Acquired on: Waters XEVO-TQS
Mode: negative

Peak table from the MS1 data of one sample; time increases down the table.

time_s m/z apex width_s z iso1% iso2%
208 121.314 3.9e6 16 - - -
208 166.130 3.8e6 16 - - -
208 120.610 3.7e6 18 - - -
208 223.365 3.1e6 32 - - -
208 121.378 3.0e6 16 - - -
208 325.921 2.9e6 29 - - -
208 313.054 2.6e6 32 - - -
208 165.746 2.3e6 21 - - -
208 223.172 2.1e6 24 - - -
208 311.646 2.0e6 40 - - -
208 165.874 1.9e6 11 - - -
208 165.682 1.6e6 13 - - -
211 283.606 8.8e6 37 - - -
211 325.473 7.3e6 29 - - -
211 324.577 6.5e6 29 - - -
211 478.211 6.0e6 32 - - -
211 283.734 5.4e6 100 - - -
211 477.827 4.6e6 37 - - -
211 120.546 4.6e6 11 - - -
211 326.113 3.1e6 45 - - -
211 326.049 2.7e6 37 - - -
211 326.241 2.5e6 29 - - -
211 253.261 2.3e6 24 - - -
211 339.621 2.3e6 26 - - -
211 478.787 2.1e6 37 - - -
211 178.422 1.9e6 18 - - -
211 477.635 1.8e6 24 - - -
213 254.606 6.5e6 84 - - -
213 284.118 5.3e6 40 - - -
213 284.182 4.8e6 45 - - -
213 256.462 3.4e6 26 - - -
213 325.985 3.1e6 40 - - -
213 311.902 2.7e6 26 - - -
213 226.053 2.2e6 18 - - -
213 449.597 2.2e6 37 - - -
213 284.566 2.0e6 63 - - -
213 479.619 1.9e6 24 - - -
216 311.582 3.0e6 42 - - -
216 451.006 2.3e6 42 - - -
219 222.020 3.4e6 29 - - -
219 451.070 2.9e6 71 - - -
219 339.941 2.3e6 21 - - -
221 221.444 2.8e6 11 - - -
221 221.764 2.8e6 21 - - -
221 221.956 2.7e6 18 - - -
221 221.508 2.3e6 18 - - -
221 336.932 1.9e6 18 - - -
224 253.069 2.2e6 21 - - -
227 364.779 2.2e6 16 - - -
227 303.964 1.7e6 16 - - -
229 365.419 2.3e6 45 - - -
229 303.516 2.1e6 13 - - -
229 364.907 1.9e6 26 - - -
229 364.971 1.9e6 29 - - -
229 304.540 1.5e6 16 - - -
232 147.051 4.1e6 76 - - -
232 147.115 4.1e6 84 - - -
232 200.637 3.6e6 40 - - -
232 146.603 3.1e6 13 - - -
232 222.980 2.5e6 24 - - -
232 304.860 2.1e6 13 - - -
232 303.323 1.7e6 29 - - -
232 301.531 1.5e6 11 - - -
232 210.433 1.4e6 16 - - -
232 365.483 1.3e6 18 - - -
235 146.923 5.7e6 11 - - -
235 141.417 3.4e6 40 - - -
235 140.393 2.8e6 34 - - -
235 213.249 2.5e6 11 - - -
235 207.360 2.3e6 21 - - -
235 301.787 1.7e6 16 - - -
237 124.195 7.4e6 47 - - -
237 123.427 6.4e6 47 - - -
237 201.150 5.1e6 45 - - -
237 116.384 4.8e6 40 - - -
237 201.278 4.3e6 29 - - -
237 201.214 4.2e6 47 - - -
237 206.271 4.0e6 45 - - -
237 304.732 2.6e6 29 - - -
237 127.588 2.2e6 26 - - -
237 128.101 2.0e6 29 - - -
240 141.353 7.4e6 40 - - -
240 125.540 7.1e6 55 - - -
240 211.137 5.1e6 37 - - -
240 200.509 2.9e6 45 - - -
240 127.717 2.2e6 45 - - -
240 232.775 2.1e6 26 - - -
242 450.558 1.0e7 11 - - -
242 450.494 9.8e6 13 - - -
242 450.430 9.0e6 11 - - -
242 450.814 8.9e6 13 - - -
242 450.622 8.2e6 18 - - -
242 450.942 8.2e6 18 - - -
242 450.686 7.1e6 13 - - -
242 450.750 7.0e6 21 - - -
242 451.070 6.5e6 16 - - -
242 336.740 4.7e6 24 - - -
242 451.198 4.3e6 21 - - -
242 337.124 4.3e6 8 - - -
242 337.060 4.2e6 13 - - -
242 254.542 3.8e6 11 - - -
242 337.188 3.1e6 32 - - -
245 126.052 8.6e6 53 - - -
245 200.829 6.8e6 40 - - -
245 117.281 4.8e6 126 - - -
248 217.347 7.0e6 47 - - -
248 201.022 5.8e6 42 - - -
248 207.872 5.7e6 37 - - -
248 200.958 5.3e6 50 - - -
248 207.552 5.0e6 47 - - -
248 211.009 4.5e6 47 - - -
248 217.411 4.4e6 37 - - -
248 207.488 4.2e6 47 - - -
248 201.342 2.8e6 18 - - -
248 208.192 2.6e6 55 - - -
248 298.842 2.4e6 40 - - -
248 293.017 2.3e6 58 - - -
248 304.476 1.9e6 32 - - -
250 212.545 1.1e7 47 - - -
250 215.106 1.0e7 50 - - -
250 216.386 9.3e6 40 - - -
250 213.121 9.2e6 40 - - -
250 203.326 9.2e6 47 - - -
250 206.207 7.7e6 45 - - -
250 204.223 7.4e6 45 - - -
250 215.170 6.0e6 47 - - -
250 201.086 5.6e6 45 - - -
250 208.064 5.6e6 32 - - -
250 200.765 5.5e6 34 - - -
250 211.073 5.4e6 37 - - -
250 207.936 5.2e6 45 - - -
250 207.680 5.1e6 37 - - -
250 210.945 5.0e6 24 - - -
250 207.616 4.8e6 42 - - -
250 216.322 4.8e6 53 - - -
250 210.753 4.1e6 45 - - -
250 296.730 4.1e6 34 - - -
250 210.625 4.0e6 24 - - -
250 211.201 4.0e6 50 - - -
250 200.701 3.9e6 37 - - -
250 208.128 3.9e6 26 - - -
250 211.265 3.7e6 32 - - -
250 292.377 2.9e6 21 - - -
250 216.258 2.9e6 42 - - -
250 221.892 2.7e6 21 - - -
250 299.098 2.6e6 37 - - -
250 211.457 2.5e6 21 - - -
250 256.398 2.5e6 21 - - -
250 215.298 2.5e6 40 - - -
250 127.781 2.4e6 50 - - -
250 292.505 2.3e6 42 - - -
250 204.351 2.0e6 16 - - -
250 256.270 1.7e6 26 - - -
253 212.353 8.2e6 50 - - -
253 125.604 7.3e6 58 - - -
253 303.708 5.7e6 29 - - -
253 303.836 5.1e6 21 - - -
253 210.817 5.1e6 45 - - -
253 303.964 4.9e6 21 - - -
253 303.387 4.9e6 21 - - -
253 303.516 4.7e6 21 - - -
253 210.689 4.3e6 47 - - -
253 294.617 4.1e6 21 - - -
253 292.825 4.0e6 45 - - -
253 294.297 4.0e6 21 - - -
253 114.336 3.7e6 121 - - -
253 223.621 3.6e6 29 - - -
253 301.403 3.5e6 21 - - -
253 298.650 3.3e6 37 - - -
253 222.020 3.1e6 21 - - -
253 221.380 3.1e6 18 - - -
253 301.467 2.9e6 21 - - -
253 292.441 2.9e6 21 - - -
253 303.131 2.6e6 21 - - -
253 294.169 2.4e6 13 - - -
253 292.312 2.3e6 21 - - -
253 311.518 1.7e6 24 - - -
256 212.417 9.6e6 47 - - -
256 212.289 7.9e6 53 - - -
256 294.489 6.1e6 18 - - -
256 303.900 5.5e6 29 - - -
256 294.681 4.5e6 40 - - -
256 205.247 4.4e6 40 - - -
256 296.986 4.3e6 24 - - -
256 294.233 4.2e6 18 - - -
256 207.424 4.2e6 42 - - -
256 204.287 4.2e6 40 - - -
256 294.361 4.0e6 34 - - -
256 301.211 3.0e6 18 - - -
256 200.573 2.6e6 45 - - -
256 296.282 2.4e6 11 - - -
256 253.261 1.5e6 32 - - -
258 214.338 9.5e6 47 - - -
258 205.311 8.1e6 45 - - -
258 207.808 5.6e6 42 - - -
258 207.744 4.9e6 45 - - -
258 301.339 4.7e6 21 - - -
258 312.670 4.6e6 18 - - -
258 208.000 4.3e6 45 - - -
258 292.697 4.3e6 45 - - -
258 200.894 4.1e6 45 - - -
258 294.425 4.0e6 29 - - -
258 292.889 3.7e6 37 - - -
258 221.316 3.5e6 24 - - -
258 301.531 3.1e6 18 - - -
258 301.275 3.0e6 21 - - -
258 206.335 2.7e6 50 - - -
258 314.398 2.7e6 18 - - -
258 295.065 2.6e6 21 - - -
258 210.497 2.6e6 42 - - -
258 302.043 2.5e6 16 - - -
258 293.081 2.5e6 21 - - -
258 296.346 2.3e6 18 - - -
258 207.296 2.2e6 37 - - -
258 296.474 2.1e6 55 - - -
258 221.444 2.0e6 16 - - -
261 303.259 5.8e6 18 - - -
261 301.595 4.6e6 18 - - -
261 314.462 4.5e6 16 - - -
261 294.873 4.4e6 24 - - -
261 301.723 4.2e6 21 - - -
261 296.858 4.1e6 45 - - -
261 210.881 3.9e6 47 - - -
261 223.941 3.9e6 32 - - -
261 294.745 3.8e6 24 - - -
261 294.937 3.7e6 37 - - -
261 292.761 3.6e6 21 - - -
261 301.659 3.5e6 18 - - -
261 125.348 3.4e6 50 - - -
261 312.990 3.1e6 16 - - -
261 126.244 3.0e6 63 - - -
261 310.429 2.8e6 18 - - -
261 296.538 2.6e6 24 - - -
261 211.329 2.5e6 40 - - -
261 127.909 2.3e6 18 - - -
264 312.414 5.9e6 18 - - -
264 213.185 5.6e6 50 - - -
264 203.262 5.6e6 45 - - -
264 314.334 5.1e6 16 - - -
264 303.579 5.0e6 21 - - -
264 312.094 4.9e6 16 - - -
264 294.809 4.8e6 29 - - -
264 312.862 4.8e6 16 - - -
264 223.813 4.7e6 29 - - -
264 303.323 4.7e6 21 - - -
264 304.028 3.8e6 18 - - -
264 312.926 3.6e6 16 - - -
264 283.734 3.5e6 18 - - -
264 223.877 3.4e6 26 - - -
264 303.195 3.2e6 21 - - -
264 292.569 3.1e6 37 - - -
264 225.605 3.0e6 18 - - -
264 313.054 2.8e6 16 - - -
264 225.797 2.7e6 11 - - -
264 314.206 2.6e6 18 - - -
264 221.828 2.4e6 18 - - -
264 221.636 2.2e6 18 - - -
264 296.410 2.1e6 16 - - -
264 312.030 1.8e6 11 - - -
266 216.450 1.1e7 47 - - -
266 310.621 6.7e6 16 - - -
266 303.451 6.4e6 21 - - -
266 62.027 4.6e6 11 - - -
266 312.478 4.4e6 18 - - -
266 314.270 4.3e6 16 - - -
266 314.910 4.3e6 16 - - -
266 62.155 4.2e6 16 - - -
266 221.572 3.9e6 18 - - -
266 292.633 3.8e6 42 - - -
266 314.847 3.8e6 16 - - -
266 61.707 3.7e6 21 - - -
266 225.733 3.7e6 18 - - -
266 207.360 3.3e6 21 - - -
266 314.654 3.3e6 21 - - -
266 221.508 3.3e6 18 - - -
266 223.685 3.3e6 26 - - -
266 61.899 3.2e6 24 - - -
266 221.956 2.9e6 18 - - -
266 224.133 2.4e6 26 - - -
266 310.237 2.0e6 13 - - -
269 61.963 3.4e6 21 - - -
274 141.481 1.0e7 11 - - -
274 59.338 8.5e6 66 - - -
274 223.493 4.8e6 26 - - -
274 224.005 4.7e6 18 - - -
277 142.186 1.1e7 11 - - -
277 142.250 9.5e6 13 - - -
277 141.866 9.0e6 13 - - -
277 820.721 8.6e6 11 - - -
277 141.610 8.5e6 11 - - -
277 223.429 8.2e6 13 - - -
277 820.337 7.6e6 8 - - -
277 141.674 7.1e6 13 - - -
277 574.995 5.7e6 11 - - -
277 574.739 5.2e6 11 - - -
279 738.601 1.0e7 11 - - -
279 656.607 9.4e6 11 - - -
279 656.735 8.4e6 11 - - -
279 656.543 8.3e6 11 - - -
279 574.803 8.2e6 11 - - -
279 656.351 7.6e6 11 - - -
279 656.479 6.8e6 11 - - -
279 656.927 6.7e6 11 - - -
279 344.870 6.6e6 11 - - -
279 574.675 6.6e6 11 - - -
279 574.931 6.4e6 11 - - -
279 344.806 6.4e6 13 - - -
279 574.547 5.8e6 11 - - -
279 426.937 5.6e6 13 - - -
279 574.419 5.4e6 11 - - -
279 426.617 5.3e6 18 - - -
279 575.059 4.8e6 11 - - -
279 345.126 4.8e6 16 - - -
279 574.867 4.7e6 13 - - -
279 345.062 4.6e6 13 - - -
279 492.934 4.3e6 11 - - -
279 410.677 4.2e6 13 - - -
279 426.809 4.2e6 11 - - -
279 344.614 4.1e6 16 - - -
279 58.442 4.0e6 87 - - -
279 410.933 3.8e6 13 - - -
279 410.613 3.7e6 18 - - -
279 344.550 3.5e6 16 - - -
279 427.065 3.2e6 11 - - -
279 344.678 2.9e6 16 - - -
279 410.869 2.7e6 13 - - -
282 344.934 3.7e6 16 - - -
285 125.860 8.3e6 76 - - -
285 126.116 7.3e6 87 - - -
285 178.742 5.2e6 40 - - -
285 179.190 4.6e6 90 - - -
285 123.427 4.0e6 100 - - -
285 298.586 3.7e6 16 - - -
285 299.034 3.5e6 47 - - -
285 298.906 3.0e6 13 - - -
287 124.067 9.6e6 40 - - -
287 123.811 8.6e6 76 - - -
287 179.062 6.9e6 55 - - -
287 179.318 5.4e6 21 - - -
287 124.195 5.3e6 61 - - -
287 125.412 4.9e6 32 - - -
287 178.678 4.9e6 97 - - -
287 381.167 3.0e6 11 - - -
287 178.486 2.2e6 50 - - -
287 380.719 2.0e6 21 - - -
287 450.622 2.0e6 71 - - -
287 256.078 1.9e6 34 - - -
290 205.375 9.7e6 158 - - -
290 123.875 8.0e6 111 - - -
290 123.555 5.9e6 111 - - -
290 178.934 5.6e6 100 - - -
290 125.476 4.5e6 45 - - -
290 325.345 4.4e6 16 - - -
290 450.045 3.9e6 142 - - -
290 178.614 3.8e6 84 - - -
290 298.650 3.6e6 18 - - -
290 296.666 3.2e6 140 - - -
290 298.778 3.0e6 79 - - -
290 298.970 2.8e6 47 - - -
290 282.582 2.6e6 21 - - -
290 200.894 2.6e6 53 - - -
290 146.603 2.3e6 37 - - -
290 297.178 1.5e6 24 - - -
293 214.722 1.1e7 103 - - -
293 212.801 9.5e6 55 - - -
293 212.673 8.3e6 84 - - -
293 212.609 7.2e6 111 - - -
293 213.121 6.5e6 50 - - -
293 212.289 5.4e6 24 - - -
293 178.998 5.2e6 69 - - -
293 208.064 4.5e6 66 - - -
293 206.271 3.7e6 87 - - -
293 150.829 3.6e6 47 - - -
293 283.734 3.1e6 119 - - -
293 201.022 2.6e6 55 - - -
293 215.234 2.5e6 26 - - -
293 115.360 2.2e6 16 - - -
293 212.225 2.2e6 24 - - -
295 283.094 1.0e7 103 - - -
295 283.542 7.8e6 53 - - -
295 254.734 7.3e6 92 - - -
295 124.131 7.2e6 63 - - -
295 212.545 7.1e6 84 - - -
295 212.353 5.6e6 82 - - -
295 116.384 4.5e6 124 - - -
295 213.185 4.2e6 69 - - -
295 292.569 4.0e6 119 - - -
295 292.697 3.6e6 113 - - -
295 298.842 3.3e6 34 - - -
295 292.825 3.1e6 21 - - -
295 255.694 2.3e6 21 - - -
295 208.192 2.3e6 61 - - -
295 256.462 2.2e6 21 - - -
295 256.334 2.0e6 40 - - -
295 256.398 1.9e6 18 - - -
295 255.950 1.9e6 34 - - -
295 128.037 1.7e6 29 - - -
295 450.942 1.7e6 18 - - -
298 282.902 9.5e6 129 - - -
298 178.870 5.7e6 58 - - -
